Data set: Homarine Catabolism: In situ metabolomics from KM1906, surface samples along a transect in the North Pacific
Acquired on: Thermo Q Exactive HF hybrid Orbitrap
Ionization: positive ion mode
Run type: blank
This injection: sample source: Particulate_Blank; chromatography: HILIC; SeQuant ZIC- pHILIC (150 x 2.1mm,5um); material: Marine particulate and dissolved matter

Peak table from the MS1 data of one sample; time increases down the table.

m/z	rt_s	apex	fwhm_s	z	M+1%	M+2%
416.052	710	9.9e4	22	-	-	-
227.183	710	2.8e4	6	-	-	-
172.153	710	2.6e4	11	-	-	-
95.050	711	8.8e4	11	-	-	-
141.114	711	5.4e4	39	-	-	-
181.012	711	4.8e4	20	-	-	-
145.986	711	2.9e4	6	-	-	-
212.165	711	2.8e4	15	-	-	-
125.071	712	1.2e5	182	-	-	-
212.074	712	9.3e4	31	-	-	-
96.081	712	8.9e4	103	-	-	-
202.180	712	7.1e4	79	-	-	-
456.959	712	4.0e4	5	-	-	-
159.022	712	3.9e4	15	-	-	-
97.085	712	3.4e4	23	-	-	-
262.050	712	3.3e4	26	-	-	-
314.147	712	2.7e4	35	-	-	-
85.077	713	3.0e4	44	-	-	-
74.531	713	2.9e4	12	-	-	-
227.260	714	4.1e4	45	-	-	-
492.325	714	3.4e4	5	-	-	-
101.028	714	3.3e4	8	-	-	-
353.981	714	2.8e4	19	-	-	-
282.031	714	2.6e4	11	-	-	-
140.017	714	2.6e4	9	-	-	-
95.086	715	4.6e4	7	-	-	-
376.966	715	3.4e4	19	-	-	-
126.066	715	2.6e4	11	-	-	-
93.045	715	2.6e4	5	-	-	-
132.102	716	7.4e4	134	-	-	-
88.051	716	3.6e4	34	-	-	-
60.058	716	1.2e5	5	-	-	-
111.069	716	6.5e4	5	-	-	-
156.991	716	5.0e4	97	-	-	-
290.269	716	4.9e4	99	-	-	-
248.170	716	4.6e4	98	-	-	-
236.074	716	3.9e4	7	-	-	-
84.045	716	3.4e4	22	-	-	-
358.202	716	3.1e4	11	-	-	-
648.888	716	2.8e4	18	-	-	-
199.054	716	2.8e4	14	-	-	-
130.086	716	2.5e4	16	-	-	-
81.045	717	9.7e4	45	-	-	-
176.103	717	8.7e4	12	-	-	-
148.061	717	7.6e4	12	-	-	-
231.983	717	2.7e4	10	-	-	-
626.911	718	3.9e4	28	-	-	-
126.128	718	3.4e4	40	-	-	-
236.954	718	3.3e4	14	-	-	-
114.111	718	3.0e4	14	-	-	-
234.186	718	2.8e4	15	-	-	-
89.108	719	5.3e4	91	-	-	-
383.400	719	4.5e4	19	-	-	-
323.057	719	3.8e4	21	-	-	-
398.968	719	3.6e4	38	-	-	-
153.077	719	3.0e4	12	-	-	-
382.131	720	9.9e4	75	-	-	-
115.095	720	5.5e4	47	-	-	-
111.069	720	5.5e4	14	-	-	-
101.028	720	3.6e4	10	-	-	-
98.985	720	3.3e4	8	-	-	-
346.988	720	2.6e4	10	-	-	-
89.072	721	4.0e4	9	-	-	-
327.001	721	3.8e4	68	-	-	-
159.077	722	5.7e4	13	-	-	-
503.913	722	4.4e4	116	-	-	-
115.558	722	3.3e4	50	-	-	-
711.882	722	3.2e4	25	-	-	-
628.910	722	2.8e4	12	-	-	-
123.985	722	2.5e4	20	-	-	-
268.993	722	2.5e4	11	-	-	-
73.077	723	7.6e4	20	-	-	-
199.181	723	5.1e4	67	-	-	-
63.064	723	4.1e4	13	-	-	-
420.333	723	2.6e4	15	-	-	-
165.064	724	1.0e5	12	-	-	-
261.006	724	5.2e4	77	-	-	-
144.139	724	4.0e4	23	-	-	-
649.885	724	3.9e4	34	-	-	-
230.248	724	3.3e4	48	-	-	-
122.687	724	3.3e4	23	-	-	-
167.154	724	2.8e4	9	-	-	-
129.103	724	2.7e4	12	-	-	-
106.087	725	8.9e4	53	-	-	-
359.139	725	7.2e4	34	-	-	-
156.139	725	7.2e4	28	-	-	-
278.995	725	5.4e4	48	-	-	-
190.050	725	4.5e4	38	-	-	-
455.962	725	3.8e4	29	-	-	-
105.045	725	3.6e4	34	-	-	-
142.123	725	3.6e4	24	-	-	-
123.113	725	3.3e4	15	-	-	-
284.197	725	3.0e4	23	-	-	-
140.017	725	2.8e4	10	-	-	-
419.316	725	2.7e4	30	-	-	-
183.995	725	2.7e4	5	-	-	-
67.042	726	3.6e4	31	-	-	-
101.028	726	3.6e4	15	-	-	-
95.019	727	5.5e4	77	-	-	-
456.960	727	3.8e4	36	-	-	-
241.025	728	2.7e4	11	-	-	-
259.009	729	1.4e5	165	-	-	-
112.087	729	3.4e4	26	-	-	-
64.017	730	7.9e4	123	-	-	-
179.054	730	4.2e4	27	-	-	-
229.073	730	4.1e4	40	-	-	-
120.056	730	2.6e4	5	-	-	-
116.071	731	4.1e4	77	-	-	-
280.003	731	3.4e4	10	-	-	-
125.091	732	4.2e4	20	-	-	-
140.082	732	2.7e4	13	-	-	-
312.041	733	9.8e4	69	-	-	-
193.002	733	4.2e4	78	-	-	-
302.998	733	3.4e4	37	-	-	-
111.040	733	2.8e4	12	-	-	-
178.123	734	3.6e4	27	-	-	-
492.324	734	2.9e4	5	-	-	-
135.102	734	2.9e4	34	-	-	-
269.125	734	2.8e4	17	-	-	-
544.940	735	4.7e4	15	-	-	-
184.075	735	2.6e4	8	-	-	-
145.986	735	3.3e4	33	-	-	-
502.916	735	3.1e4	41	-	-	-
151.097	735	3.1e4	28	-	-	-
236.954	735	3.1e4	8	-	-	-
60.067	735	2.9e4	15	-	-	-
227.024	735	2.7e4	9	-	-	-
524.898	735	2.6e4	14	-	-	-
223.021	736	3.1e4	25	-	-	-
126.128	736	2.6e4	7	-	-	-
80.980	737	3.5e4	47	-	-	-
236.074	738	3.8e4	67	-	-	-
410.971	738	3.4e4	33	-	-	-
376.966	738	2.7e4	15	-	-	-
104.050	738	2.6e4	6	-	-	-
74.531	738	2.6e4	9	-	-	-
628.910	739	2.9e4	9	-	-	-
360.181	741	3.6e4	73	-	-	-
201.018	741	2.9e4	20	-	-	-
603.894	741	2.9e4	35	-	-	-
543.942	742	4.1e4	42	-	-	-
101.028	742	3.8e4	9	-	-	-
523.896	742	3.6e4	42	-	-	-
424.264	743	5.0e4	8	-	-	-
153.033	743	4.3e4	33	-	-	-
106.038	743	4.0e4	22	-	-	-
172.153	743	3.1e4	8	-	-	-
239.128	743	2.7e4	13	-	-	-
234.186	744	3.4e4	14	-	-	-
231.983	744	2.7e4	24	-	-	-
195.123	745	2.7e4	20	-	-	-
95.050	745	8.1e4	5	-	-	-
135.102	745	3.3e4	23	-	-	-
87.056	745	2.6e4	12	-	-	-
123.113	746	3.5e4	5	-	-	-
383.400	746	3.1e4	18	-	-	-
116.002	746	3.1e4	43	-	-	-
236.953	746	2.6e4	10	-	-	-
419.161	747	6.0e4	11	-	-	-
105.034	747	4.7e4	21	-	-	-
153.091	747	3.5e4	10	-	-	-
136.062	748	3.5e4	24	-	-	-
189.114	748	3.0e4	14	-	-	-
315.999	748	2.6e4	6	-	-	-
100.087	748	2.5e4	5	-	-	-
60.058	749	1.2e5	14	-	-	-
279.002	749	3.9e4	18	-	-	-
228.020	749	3.3e4	50	-	-	-
101.028	749	3.3e4	7	-	-	-
183.036	749	3.0e4	10	-	-	-
455.963	749	2.9e4	6	-	-	-
97.085	749	2.7e4	14	-	-	-
377.146	750	1.2e5	10	-	-	-
81.045	750	7.1e4	8	-	-	-
112.051	750	4.6e4	104	-	-	-
564.131	750	2.6e4	10	-	-	-
371.187	751	1.4e5	13	-	-	-
420.158	751	5.9e4	7	-	-	-
395.144	751	5.1e4	8	-	-	-
377.134	751	3.4e4	14	-	-	-
282.031	751	2.6e4	12	-	-	-
204.066	752	4.8e4	10	-	-	-
417.126	752	3.3e4	8	-	-	-
73.066	752	3.3e4	11	-	-	-
396.037	752	3.3e4	36	-	-	-
112.087	752	2.8e4	24	-	-	-
337.154	753	6.2e4	12	-	-	-
417.157	753	5.0e4	13	-	-	-
115.558	753	3.2e4	15	-	-	-
314.147	753	3.1e4	36	-	-	-
96.056	753	2.9e4	6	-	-	-
181.123	753	2.7e4	25	-	-	-
311.052	753	2.5e4	14	-	-	-
259.148	754	1.0e5	112	-	-	-
207.018	754	3.5e4	66	-	-	-
310.045	754	3.5e4	107	-	-	-
374.195	754	3.0e4	10	-	-	-
126.035	755	4.4e4	64	-	-	-
626.911	755	3.2e4	8	-	-	-
267.062	755	7.7e4	14	-	-	-
170.027	755	5.8e4	33	-	-	-
208.128	755	4.1e4	77	-	-	-
226.048	755	3.9e4	15	-	-	-
179.054	755	2.9e4	29	-	-	-
419.316	755	2.7e4	5	-	-	-
165.064	756	1.2e5	94	-	-	-
186.055	756	7.5e4	14	-	-	-
216.095	756	5.0e4	53	-	-	-
99.041	756	3.8e4	42	-	-	-
229.079	756	3.4e4	8	-	-	-
85.077	756	3.3e4	9	-	-	-
140.082	756	3.1e4	8	-	-	-
80.980	756	2.8e4	5	-	-	-
111.040	756	2.7e4	24	-	-	-
122.687	758	3.8e4	50	-	-	-
145.986	758	3.1e4	18	-	-	-
119.036	759	3.9e4	36	-	-	-
396.395	759	3.1e4	95	-	-	-
101.028	760	5.1e4	11	-	-	-
603.895	760	2.6e4	8	-	-	-
171.138	761	3.1e4	20	-	-	-
410.971	761	2.6e4	12	-	-	-
60.058	762	1.2e5	4	-	-	-
195.123	762	3.1e4	7	-	-	-
167.047	763	1.1e5	19	-	-	-
173.031	763	9.6e4	17	-	-	-
120.056	763	4.0e4	16	-	-	-
183.036	763	3.6e4	24	-	-	-
127.025	763	3.3e4	18	-	-	-
137.056	763	3.2e4	14	-	-	-
116.002	763	3.0e4	18	-	-	-
275.091	763	2.7e4	7	-	-	-
262.050	764	4.4e4	72	-	-	-
648.887	764	4.0e4	23	-	-	-
480.941	764	3.9e4	19	-	-	-
84.056	764	3.8e4	8	-	-	-
240.143	764	3.6e4	28	-	-	-
103.087	764	2.9e4	31	-	-	-
127.076	764	2.7e4	29	-	-	-
96.056	764	4.3e4	22	-	-	-
85.052	764	3.4e4	15	-	-	-
192.062	764	3.2e4	12	-	-	-
83.039	765	3.9e4	13	-	-	-
248.170	765	3.4e4	16	-	-	-
200.994	765	3.2e4	12	-	-	-
61.049	765	3.2e4	46	-	-	-
260.009	766	5.9e4	17	-	-	-
225.985	766	3.1e4	13	-	-	-
353.981	766	3.0e4	14	-	-	-
302.998	766	2.9e4	17	-	-	-
309.992	766	2.5e4	6	-	-	-
268.993	767	2.8e4	17	-	-	-
240.986	768	3.4e4	24	-	-	-
711.882	768	3.2e4	30	-	-	-
198.185	768	2.5e4	8	-	-	-
112.062	769	1.1e5	6	-	-	-
100.087	769	2.8e4	14	-	-	-
151.097	770	2.9e4	13	-	-	-
227.261	771	3.9e4	15	-	-	-
277.053	771	2.7e4	7	-	-	-
97.001	771	2.7e4	6	-	-	-
160.023	772	3.7e4	54	-	-	-
710.881	772	3.6e4	8	-	-	-
130.086	772	3.3e4	56	-	-	-
303.960	772	2.7e4	9	-	-	-
101.028	773	5.0e4	11	-	-	-
91.042	773	3.8e4	90	-	-	-
178.986	773	3.5e4	34	-	-	-
143.154	773	2.8e4	5	-	-	-
628.910	774	4.7e4	30	-	-	-
492.324	774	4.0e4	7	-	-	-
99.041	774	3.0e4	27	-	-	-
102.034	774	2.9e4	46	-	-	-
162.985	774	2.8e4	5	-	-	-
271.275	774	4.6e4	72	-	-	-
227.024	774	3.1e4	26	-	-	-
87.056	775	2.5e4	22	-	-	-
95.050	776	1.2e5	43	-	-	-
214.972	776	5.0e4	11	-	-	-
122.097	776	3.4e4	26	-	-	-
712.879	776	3.0e4	5	-	-	-
455.962	776	2.6e4	14	-	-	-
626.911	777	5.1e4	12	-	-	-
267.977	777	3.6e4	100	-	-	-
183.994	777	2.5e4	9	-	-	-
274.274	778	6.3e4	36	-	-	-
153.033	778	3.1e4	22	-	-	-
126.128	779	3.1e4	9	-	-	-
90.092	780	5.9e4	102	-	-	-
134.999	780	3.9e4	22	-	-	-
142.123	780	3.3e4	30	-	-	-
101.028	780	3.0e4	9	-	-	-
170.118	780	2.9e4	5	-	-	-
524.897	780	2.8e4	7	-	-	-
142.007	780	2.6e4	9	-	-	-
152.037	780	2.5e4	7	-	-	-
197.995	781	4.4e4	53	-	-	-
315.999	782	4.1e4	26	-	-	-
649.885	782	4.0e4	37	-	-	-
671.865	782	3.7e4	13	-	-	-
139.988	783	4.6e4	44	-	-	-
106.038	783	3.3e4	81	-	-	-
103.956	783	3.1e4	23	-	-	-
123.396	783	3.1e4	9	-	-	-
289.984	783	2.6e4	8	-	-	-
231.983	784	3.9e4	46	-	-	-
410.971	784	3.2e4	11	-	-	-
167.062	784	2.6e4	20	-	-	-
216.006	785	7.6e4	81	-	-	-
83.537	785	5.5e4	32	-	-	-
603.894	785	4.2e4	26	-	-	-
398.968	785	3.7e4	5	-	-	-
183.079	785	2.7e4	5	-	-	-
178.123	785	2.6e4	7	-	-	-
167.047	786	1.1e5	12	-	-	-
184.075	786	3.0e4	15	-	-	-
125.091	786	3.0e4	12	-	-	-
173.081	786	2.8e4	4	-	-	-
172.153	786	2.7e4	10	-	-	-
275.091	786	2.5e4	12	-	-	-
216.095	787	5.3e4	21	-	-	-
227.266	787	3.8e4	8	-	-	-
272.143	787	3.0e4	8	-	-	-
211.097	787	2.7e4	15	-	-	-
171.138	787	2.6e4	9	-	-	-
91.543	788	6.4e4	12	-	-	-
544.940	788	4.4e4	58	-	-	-
241.004	788	3.7e4	26	-	-	-
123.396	788	3.2e4	12	-	-	-
155.067	788	3.0e4	5	-	-	-
77.039	789	4.3e4	50	-	-	-
105.045	789	4.2e4	77	-	-	-
159.062	789	2.5e4	11	-	-	-
143.055	790	7.1e4	72	-	-	-
605.894	790	3.4e4	27	-	-	-
180.073	790	3.3e4	24	-	-	-
480.941	790	3.3e4	9	-	-	-
376.966	790	2.8e4	11	-	-	-
142.002	791	1.2e5	109	-	-	-
140.067	791	4.8e4	16	-	-	-
80.980	791	3.8e4	20	-	-	-
67.042	791	3.5e4	63	-	-	-
288.290	791	3.1e4	12	-	-	-
98.978	791	3.0e4	45	-	-	-
145.986	791	2.7e4	30	-	-	-
95.050	792	9.8e4	9	-	-	-
101.028	792	4.7e4	9	-	-	-
115.558	792	4.2e4	21	-	-	-
217.007	792	3.9e4	78	-	-	-
123.112	792	3.2e4	4	-	-	-
224.988	792	2.9e4	15	-	-	-
354.978	792	2.9e4	22	-	-	-
280.999	793	3.1e4	6	-	-	-
172.116	793	2.7e4	24	-	-	-
650.885	793	2.5e4	10	-	-	-
63.064	795	3.0e4	14	-	-	-
240.986	795	3.0e4	18	-	-	-
202.040	796	2.9e4	19	-	-	-
74.531	796	2.8e4	27	-	-	-
224.037	797	7.9e4	24	-	-	-
227.263	797	5.0e4	31	-	-	-
543.942	798	5.0e4	62	-	-	-
142.123	798	3.3e4	14	-	-	-
100.087	798	2.6e4	15	-	-	-
242.020	799	7.8e4	131	-	-	-
105.074	799	4.4e4	20	-	-	-
140.082	799	3.3e4	5	-	-	-
122.097	799	3.1e4	10	-	-	-
410.971	799	2.7e4	7	-	-	-
118.123	800	4.9e4	68	-	-	-
73.532	801	1.3e5	72	-	-	-
230.248	801	4.1e4	36	-	-	-
216.095	802	5.8e4	5	-	-	-
167.062	802	3.1e4	6	-	-	-
104.050	802	2.9e4	7	-	-	-
165.051	803	8.0e4	18	-	-	-
236.074	803	4.1e4	31	-	-	-
100.040	803	3.1e4	5	-	-	-
223.021	803	2.9e4	25	-	-	-
114.111	803	2.5e4	7	-	-	-
236.113	803	6.1e4	37	-	-	-
480.941	803	3.7e4	8	-	-	-
103.956	803	3.7e4	32	-	-	-
227.024	803	2.9e4	34	-	-	-
304.993	804	2.6e4	11	-	-	-
163.033	805	9.7e4	63	-	-	-
279.159	805	7.0e4	181	-	-	-
398.968	805	5.3e4	34	-	-	-
116.989	805	5.1e4	63	-	-	-
190.050	805	4.6e4	96	-	-	-
179.054	805	3.5e4	44	-	-	-
98.985	805	2.5e4	10	-	-	-
70.066	806	1.1e5	31	-	-	-
97.040	806	7.0e4	11	-	-	-
96.056	806	6.7e4	20	-	-	-
217.107	806	6.5e4	71	-	-	-
120.056	806	6.0e4	13	-	-	-
142.996	806	3.2e4	6	-	-	-
88.051	806	3.0e4	9	-	-	-
353.982	806	2.9e4	32	-	-	-
